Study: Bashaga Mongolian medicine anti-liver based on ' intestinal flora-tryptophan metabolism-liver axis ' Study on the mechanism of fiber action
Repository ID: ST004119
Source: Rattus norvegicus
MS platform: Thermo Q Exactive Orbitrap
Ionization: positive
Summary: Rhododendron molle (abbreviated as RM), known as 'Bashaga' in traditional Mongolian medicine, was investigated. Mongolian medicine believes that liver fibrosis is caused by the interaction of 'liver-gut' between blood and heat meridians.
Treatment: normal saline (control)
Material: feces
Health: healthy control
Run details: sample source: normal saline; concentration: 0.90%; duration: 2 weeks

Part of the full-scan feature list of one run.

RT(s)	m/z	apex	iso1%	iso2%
79	143.019	6.3e5	-	-
79	302.135	6.1e5	-	-
79	261.145	6.0e5	-	-
79	220.975	5.4e5	-	-
79	229.155	4.6e5	-	-
79	252.956	4.3e5	-	-
79	344.146	3.9e5	-	-
79	226.119	3.6e5	-	-
79	207.098	3.4e5	-	-
79	239.114	3.4e5	-	-
79	289.187	3.4e5	-	-
79	263.088	2.9e5	-	-
79	285.120	2.8e5	-	-
79	190.020	2.8e5	-	-
79	249.145	2.7e5	-	-
79	304.187	2.6e5	-	-
79	150.027	1.9e5	-	-
81	113.071	1.8e6	-	-
81	134.081	1.6e6	-	-
81	164.092	1.5e6	-	-
81	208.031	1.4e6	-	-
81	260.054	1.3e6	-	-
81	330.119	1.3e6	-	-
81	180.087	1.3e6	-	-
81	185.039	1.3e6	-	-
81	218.103	1.2e6	-	-
81	298.062	1.2e6	-	-
81	192.123	1.2e6	-	-
81	236.150	1.1e6	-	-
81	355.033	1.1e6	-	-
81	275.160	1.1e6	-	-
81	206.139	1.1e6	-	-
81	166.054	1.0e6	-	-
81	199.025	9.6e5	-	-
81	298.097	9.0e5	-	-
81	233.982	8.9e5	-	-
81	220.082	8.6e5	-	-
81	275.135	8.0e5	-	-
81	307.150	7.8e5	-	-
81	415.054	7.6e5	-	-
81	215.103	7.5e5	-	-
81	234.098	7.1e5	-	-
81	236.113	7.0e5	-	-
81	245.077	6.5e5	-	-
81	316.103	6.2e5	-	-
81	204.098	6.1e5	-	-
81	290.087	6.0e5	-	-
81	114.055	5.8e5	-	-
81	314.135	5.7e5	-	-
81	215.972	5.4e5	-	-
81	308.134	5.3e5	-	-
81	543.132	5.1e5	-	-
81	253.001	5.0e5	-	-
81	363.177	5.0e5	-	-
81	326.145	5.0e5	-	-
81	258.145	4.8e5	-	-
81	259.129	4.6e5	-	-
81	277.140	4.6e5	-	-
81	148.055	4.6e5	-	-
81	286.140	4.3e5	-	-
81	203.972	4.2e5	-	-
81	120.102	4.1e5	-	-
81	282.119	4.1e5	-	-
81	252.108	4.1e5	-	-
81	234.109	4.0e5	-	-
81	279.000	4.0e5	-	-
81	312.129	3.7e5	-	-
81	262.985	3.6e5	-	-
81	228.098	3.5e5	-	-
81	233.150	3.4e5	-	-
81	332.146	3.4e5	-	-
81	245.150	3.1e5	-	-
81	148.066	2.9e5	-	-
81	383.124	2.9e5	-	-
81	228.171	2.8e5	-	-
81	113.035	2.8e5	-	-
83	146.081	1.7e6	-	-
83	490.177	1.6e6	-	-
83	174.022	1.5e6	-	-
83	244.166	1.5e6	-	-
83	132.959	1.4e6	-	-
83	173.042	1.4e6	-	-
83	240.956	1.4e6	-	-
83	250.129	1.3e6	-	-
83	222.990	1.1e6	-	-
83	193.025	1.1e6	-	-
83	104.071	1.1e6	-	-
83	267.108	1.0e6	-	-
83	325.022	1.0e6	-	-
83	219.035	9.9e5	-	-
83	358.161	9.6e5	-	-
83	144.959	9.5e5	-	-
83	204.980	9.3e5	-	-
83	432.172	8.9e5	-	-
83	385.043	8.8e5	-	-
83	158.082	8.7e5	-	-
83	213.124	8.7e5	-	-
83	177.087	8.2e5	-	-
83	402.162	7.9e5	-	-
83	115.039	7.3e5	-	-
